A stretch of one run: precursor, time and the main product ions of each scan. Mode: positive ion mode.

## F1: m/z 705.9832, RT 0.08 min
84.9582 14
303.9023 13
373.9552 16
562.0050 19
567.5804 13
582.0280 22
602.0204 66
603.0244 22
622.0273 23
644.0048 46
651.1904 15
665.9676 18
691.0350 13
705.9789 100

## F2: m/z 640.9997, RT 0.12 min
147.9998 21
310.9436 19
415.9703 24
428.8971 21
436.9220 22
480.9924 19
494.8076 24
542.0018 25
551.9173 20
559.9284 20
582.0179 34
602.0164 100
603.0178 25
604.0132 22

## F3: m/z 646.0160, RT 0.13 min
131.0452 8
302.1303 14
365.1945 9
426.8330 10
496.3434 11
509.1549 10
509.2536 9
523.3342 10
539.9142 10
579.0575 9
580.3021 11
622.0474 11
641.9946 8
644.0074 100

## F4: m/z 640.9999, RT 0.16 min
204.9760 18
476.2339 18
477.9943 25
490.7957 18
497.7617 21
510.0524 17
517.9984 28
534.9823 16
544.9055 17
582.0010 21
602.0209 100
603.0266 27
604.0117 16
617.9706 20

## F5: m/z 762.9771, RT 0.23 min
520.0083 14
540.0084 14
598.0049 22
602.0204 32
622.0165 25
677.9592 67
693.9713 17
695.9681 100
696.9749 16
713.9713 25
720.9590 17
721.9558 36
722.9651 20
739.9661 39

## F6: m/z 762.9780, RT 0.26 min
399.0291 15
455.9911 15
486.9274 15
540.0053 30
541.0108 15
602.0262 32
677.9608 31
695.9751 100
713.9749 17
721.9617 27
722.9521 21
737.9660 18
739.9666 31
740.9562 19

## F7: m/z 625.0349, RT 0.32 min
393.9695 4
413.9753 3
455.9882 4
475.9930 4
477.9881 7
540.0045 15
541.0085 4
558.0163 5
622.0284 100
623.0308 33

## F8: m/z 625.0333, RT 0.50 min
393.9675 4
455.9837 4
475.9926 4
477.9890 7
540.0047 13
541.0063 4
558.0156 4
622.0293 100
623.0303 37

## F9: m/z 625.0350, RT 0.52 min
331.9529 3
393.9694 4
413.9746 3
475.9930 4
477.9881 6
540.0049 15
541.0073 4
558.0144 5
622.0278 100
623.0309 31

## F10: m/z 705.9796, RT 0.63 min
84.9563 11
186.9055 11
248.9255 11
370.9586 12
393.9659 11
554.9904 12
571.9608 15
582.0126 12
602.0190 58
603.0262 14
644.0076 24
657.9900 12
677.9886 11
705.9791 100

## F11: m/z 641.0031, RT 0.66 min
181.8492 25
276.8937 18
331.9444 19
361.3339 17
393.8396 17
404.4006 18
419.1171 17
471.8319 19
505.3623 17
582.0234 24
602.0232 100
602.9738 18
603.0206 45
622.0375 27

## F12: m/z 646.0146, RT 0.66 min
157.9725 7
356.1975 6
425.1667 7
453.5337 8
466.8786 7
478.8583 7
540.6721 8
587.0410 6
593.7509 6
602.0419 11
622.0200 7
633.4445 7
642.1407 6
644.0092 100

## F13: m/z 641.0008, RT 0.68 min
371.9814 26
425.8021 22
499.9952 28
518.0052 23
521.2575 22
539.9956 25
562.0042 27
570.9147 23
582.0187 53
601.5953 20
602.0243 100
603.0050 29
603.0325 42
613.4492 26

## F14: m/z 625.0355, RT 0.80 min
393.9697 4
455.9861 3
475.9928 4
477.9884 5
540.0052 15
541.0076 4
558.0154 5
622.0283 100
623.0312 36

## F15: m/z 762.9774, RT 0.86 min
145.9823 21
252.9345 16
518.0049 23
539.9961 25
602.0237 35
629.9365 21
675.9598 26
677.9615 36
695.9700 100
705.9659 23
721.9619 34
722.9631 25
739.9568 46
740.9682 19

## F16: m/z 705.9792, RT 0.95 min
351.9662 12
479.7764 11
538.0281 14
582.0151 17
602.0221 53
603.0474 17
622.0229 38
644.0080 25
657.9733 14
659.9660 11
685.9667 33
690.0002 11
703.9855 11
705.9810 100

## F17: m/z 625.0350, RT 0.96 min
331.9530 3
393.9701 4
455.9857 4
475.9928 4
477.9881 6
540.0053 15
541.0077 4
558.0148 5
622.0283 100
623.0306 34

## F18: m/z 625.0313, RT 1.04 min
393.9695 5
413.9743 3
415.9730 3
455.9863 4
475.9908 5
477.9885 7
540.0054 16
541.0083 5
558.0147 4
622.0281 100
623.0308 36

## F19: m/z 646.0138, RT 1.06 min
290.0071 6
315.0870 7
352.0259 7
415.9766 6
480.3646 9
487.1160 8
504.3659 7
505.2861 7
512.8265 7
531.2228 8
571.1096 8
602.0441 7
644.0100 100
646.0123 17

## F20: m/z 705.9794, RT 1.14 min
187.0278 13
407.1479 12
435.9833 12
515.9514 14
582.0115 17
582.0850 13
602.0256 58
603.0282 17
605.0041 13
622.0317 15
644.0067 29
665.9788 17
678.0049 15
705.9758 100

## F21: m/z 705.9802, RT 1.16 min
84.9573 21
140.9884 12
540.0034 12
561.0486 12
565.7866 10
582.0305 16
602.0228 63
603.0273 11
622.0236 18
644.0087 33
645.0710 15
659.6700 10
685.9766 19
705.9812 100

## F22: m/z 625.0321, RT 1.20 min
393.9703 5
413.9763 4
455.9863 4
475.9914 4
477.9884 7
540.0052 16
541.0076 3
558.0157 6
622.0280 100
623.0305 38

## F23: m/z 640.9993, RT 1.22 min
125.9877 23
209.0493 21
252.9377 21
289.9597 23
393.9697 37
476.0127 21
489.8184 24
523.8572 22
540.0140 26
559.9283 21
572.0698 24
583.0086 22
602.0208 100
622.0218 31

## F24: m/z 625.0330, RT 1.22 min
393.9701 5
455.9865 3
475.9917 4
477.9880 8
540.0050 16
541.0074 4
558.0154 5
622.0286 100
623.0306 36

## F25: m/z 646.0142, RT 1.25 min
92.9135 11
222.9443 9
283.9482 9
332.8706 9
359.2356 10
443.9147 10
492.2635 9
505.0717 10
518.4698 10
562.5234 9
564.2222 9
622.9948 9
624.0323 9
644.0063 100

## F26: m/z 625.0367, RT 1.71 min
331.9542 3
393.9698 4
455.9859 4
475.9929 4
477.9890 8
540.0051 16
541.0068 4
558.0148 6
622.0280 100
623.0306 34

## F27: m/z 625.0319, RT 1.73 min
331.9517 3
393.9698 5
415.9710 4
455.9857 4
475.9916 4
477.9893 8
540.0052 20
541.0056 5
558.0142 6
622.0284 100
623.0315 36

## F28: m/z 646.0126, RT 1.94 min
214.9925 9
396.9151 7
434.8756 7
463.1315 9
482.8341 7
488.8904 9
499.7820 7
504.8483 15
505.0136 7
515.5676 7
525.9207 8
576.9781 7
622.0172 9
644.0096 100

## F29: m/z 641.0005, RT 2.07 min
125.9966 16
331.9680 11
357.9480 14
415.9846 15
431.8913 16
435.9645 15
455.9802 26
518.0031 32
519.9902 12
539.9985 12
553.5857 12
602.0230 100
603.0278 22
619.9739 14

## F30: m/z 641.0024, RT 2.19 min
167.9352 9
204.9673 12
220.9449 9
228.9779 9
373.9587 11
392.8298 9
429.8030 11
455.0037 11
463.1227 9
477.9881 11
562.0046 11
582.0136 13
602.0175 100
603.0218 14

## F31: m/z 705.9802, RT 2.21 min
84.9599 14
404.0964 12
427.0706 12
582.0219 15
602.0219 100
603.0228 22
622.0202 13
626.7316 12
644.0129 25
677.9992 12
685.9778 19
688.0002 12
703.9772 16
705.9745 93

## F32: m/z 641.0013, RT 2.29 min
103.0189 12
126.9625 13
318.0016 12
333.9414 14
457.9729 13
517.9969 19
540.9213 12
562.0234 16
582.0096 24
598.8869 15
602.0208 100
603.0226 14
606.0506 12
620.0106 13

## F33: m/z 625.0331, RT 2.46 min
331.9525 4
393.9682 4
413.9760 3
455.9847 3
475.9939 4
477.9902 6
540.0043 16
541.0083 5
558.0161 6
622.0289 100
623.0305 35

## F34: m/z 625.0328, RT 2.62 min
393.9695 5
413.9749 4
455.9872 3
475.9923 5
477.9865 7
540.0047 16
541.0074 4
558.0153 5
622.0281 100
623.0309 36

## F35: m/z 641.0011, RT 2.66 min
246.9218 10
288.9922 10
334.9486 12
403.1978 10
442.9935 11
450.8066 10
471.1927 11
518.0137 23
540.0015 16
599.9651 16
602.0183 100
603.0161 16
637.9784 20
641.0072 14

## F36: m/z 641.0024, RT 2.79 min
172.0950 14
311.9470 11
329.0115 13
333.9452 10
477.3843 10
517.9940 12
538.0084 15
540.0127 12
543.0135 11
582.0244 10
602.0186 100
617.9700 10
622.0289 20
637.9802 24

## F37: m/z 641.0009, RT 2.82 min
255.0511 17
268.9880 25
301.0944 15
331.9536 15
425.1093 16
433.4051 15
471.1886 15
513.1193 17
518.0028 20
540.0067 34
541.0081 19
582.0073 19
602.0206 100
603.0229 21

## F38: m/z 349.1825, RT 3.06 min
87.0453 13
105.0712 11
158.9636 8
180.9468 8
195.0208 8
211.9049 9
212.9166 8
232.0994 10
247.9315 8
252.9440 12
256.9374 10
274.1911 8
329.9608 11
349.1829 100

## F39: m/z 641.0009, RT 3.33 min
117.0688 10
353.9459 10
397.4540 14
426.9230 9
455.9776 11
462.5327 12
476.9763 13
519.0042 12
540.0068 13
547.8569 10
564.4916 10
582.0068 13
602.0213 100
603.0228 12

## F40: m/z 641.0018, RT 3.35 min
173.0126 11
186.1180 11
274.9452 12
413.0906 13
445.8941 11
455.9786 10
518.0095 16
540.0010 10
582.0105 12
602.0210 100
603.0297 20
617.9683 15
622.0317 14
637.9668 17

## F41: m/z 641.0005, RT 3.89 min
125.9900 16
172.0995 13
318.0906 12
328.9721 11
455.9839 17
483.6517 13
491.4746 12
518.0056 15
582.0115 20
585.4960 11
599.9561 15
602.0186 100
603.0236 38
637.9756 12

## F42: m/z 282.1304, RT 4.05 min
84.9583 23
98.9763 16
101.0583 100
101.9542 22
102.0607 29
112.9708 18
170.9581 18
183.9653 22
186.1147 39
188.9317 16
200.1276 33
240.0260 18
240.9293 18
242.2890 17

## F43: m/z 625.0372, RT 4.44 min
393.9699 5
413.9777 3
475.9932 4
477.9894 7
540.0048 17
541.0085 4
558.0146 5
622.0281 100
623.0306 30

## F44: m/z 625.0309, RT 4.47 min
393.9699 4
455.9869 3
475.9915 4
477.9898 6
540.0050 13
541.0064 4
558.0150 5
622.0282 100
623.0302 31

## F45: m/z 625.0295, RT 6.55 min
289.9421 3
331.9516 3
393.9693 4
455.9853 4
475.9929 5
477.9885 5
540.0055 17
541.0071 5
558.0157 4
622.0282 100
623.0309 36

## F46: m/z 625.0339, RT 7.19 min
331.9560 4
393.9693 7
413.9765 3
455.9873 4
475.9922 4
477.9890 7
540.0047 18
541.0073 5
558.0141 6
622.0289 100
623.0306 40

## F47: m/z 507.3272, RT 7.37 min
80.9530 12
87.0472 10
117.0690 8
125.0412 8
155.0700 11
175.0375 9
209.0122 7
232.8939 8
256.2943 8
375.2330 7
443.3834 10
469.1974 7
505.7517 8
507.3266 100

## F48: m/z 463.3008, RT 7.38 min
86.0632 10
182.0825 8
198.9751 10
203.9784 9
247.2347 8
280.0391 8
294.8829 8
295.0263 10
301.8784 11
328.9976 10
376.1639 10
378.1966 10
416.1637 9
463.3013 100

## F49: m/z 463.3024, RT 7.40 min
88.0499 13
111.0436 14
127.0366 11
166.0574 10
172.1001 10
190.8951 12
216.8566 10
249.0700 10
258.9813 10
334.0619 10
346.8382 10
347.2493 15
401.3121 13
463.3027 100

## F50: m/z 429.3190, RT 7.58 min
118.9786 10
172.0936 10
180.9953 8
191.0875 10
202.9406 8
246.0328 8
311.2951 19
312.2848 8
315.1053 10
323.2390 7
331.2157 10
356.7837 8
425.4339 10
429.3171 100

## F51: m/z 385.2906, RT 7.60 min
94.0478 9
109.1017 12
121.1000 8
135.0793 8
142.9453 7
167.9974 8
203.1389 7
242.1037 8
253.9255 7
254.2678 8
285.1191 10
324.3221 18
329.2285 8
385.2897 100

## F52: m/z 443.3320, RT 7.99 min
87.0416 10
135.0930 16
144.9801 10
153.0564 10
202.0917 13
236.1303 12
242.9551 9
271.9374 11
328.0787 10
341.0275 9
341.7805 10
403.2584 11
427.2974 12
443.3322 100

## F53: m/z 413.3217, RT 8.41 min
105.0673 10
160.0561 10
162.0468 9
170.0652 15
171.0100 10
173.9581 9
182.8911 12
309.1795 9
331.1902 9
336.3004 10
345.2295 8
372.1623 9
373.3253 9
413.3209 100

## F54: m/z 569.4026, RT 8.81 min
113.0809 8
184.8931 7
201.0784 7
212.0992 7
230.9261 8
249.1486 7
252.8717 7
303.9547 6
329.3188 7
470.9909 7
539.7949 7
551.2038 8
567.4013 7
569.4002 100

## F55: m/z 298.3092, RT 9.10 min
88.0742 13
97.1032 16
109.1038 14
114.1299 13
130.1207 21
133.0866 13
165.9834 11
215.8903 15
217.8915 12
221.1074 11
249.8207 13
252.1163 14
256.1259 13
298.3082 100

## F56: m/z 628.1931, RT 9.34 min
223.0628 68
225.0416 58
266.9974 24
281.0510 23
285.0093 59
299.0614 73
300.0622 25
301.0607 25
355.0694 100
356.0717 41
357.0701 36
359.0241 19
371.0966 24
372.1041 23

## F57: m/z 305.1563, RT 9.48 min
85.9507 14
113.0597 9
124.0406 8
180.0949 9
197.0922 11
199.1181 11
204.9336 10
212.2352 9
225.1139 10
256.8867 10
277.0892 9
286.0901 10
303.1450 9
305.1565 100

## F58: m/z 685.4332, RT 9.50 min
84.0809 4
107.9707 3
178.1365 3
179.1807 4
184.1057 3
239.8968 4
366.1307 3
392.4366 3
397.9778 3
446.7052 3
497.2789 4
520.4824 3
682.4130 4
685.4349 100

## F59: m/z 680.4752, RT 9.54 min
439.2009 19
440.2046 13
495.2642 82
496.2688 48
516.8421 13
551.3282 98
552.3278 19
607.3903 100
608.3936 45
609.3862 11
663.4467 51
664.4556 49
665.4570 25
678.9431 12

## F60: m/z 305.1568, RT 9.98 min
97.0679 19
118.0649 9
133.0994 9
139.0360 9
160.1215 12
175.0993 9
176.0818 11
202.1567 10
204.1744 10
231.1435 11
240.8925 11
303.1434 17
303.2409 14
305.1570 100

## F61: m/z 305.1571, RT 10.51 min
138.9071 9
173.9712 8
186.0694 10
190.0993 9
192.1001 9
202.0634 9
205.1784 9
221.1021 8
258.1310 10
262.1585 8
278.1359 8
289.0974 8
303.1413 26
305.1570 100

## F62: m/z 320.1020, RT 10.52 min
108.0864 10
125.0923 8
136.1187 11
141.0783 11
160.1105 10
176.1447 43
179.1569 10
207.0880 9
215.0773 9
219.0786 8
252.1140 100
253.1171 11
254.1098 15
274.9257 10

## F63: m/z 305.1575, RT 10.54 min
105.0408 9
106.0437 9
116.0537 10
150.1068 10
161.0915 12
162.0190 11
193.8788 10
206.1593 9
211.8849 10
245.1634 11
246.1263 9
303.1431 9
303.1628 11
305.1564 100

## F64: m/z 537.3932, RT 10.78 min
101.0730 9
125.1302 9
161.0941 8
162.9313 7
207.0309 10
281.3016 7
282.2820 27
299.3002 9
360.2091 10
534.3212 7
534.3672 7
535.3168 8
535.4102 8
537.3950 100

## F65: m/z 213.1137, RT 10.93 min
80.0522 14
111.0374 12
125.1147 17
130.0867 13
131.0649 14
146.0834 16
161.0982 13
166.1780 13
169.0764 21
195.0915 20
197.1035 17
200.1324 17
211.1142 18
213.1144 100

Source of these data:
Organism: Rattus norvegicus
Mass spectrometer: maXis
Run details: a blank or control run
Study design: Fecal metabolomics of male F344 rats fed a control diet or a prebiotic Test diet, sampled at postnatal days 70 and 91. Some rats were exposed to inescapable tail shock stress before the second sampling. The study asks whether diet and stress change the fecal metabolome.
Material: feces
Method: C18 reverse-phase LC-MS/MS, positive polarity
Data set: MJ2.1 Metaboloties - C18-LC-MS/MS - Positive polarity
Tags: MJ2.1 metabolites
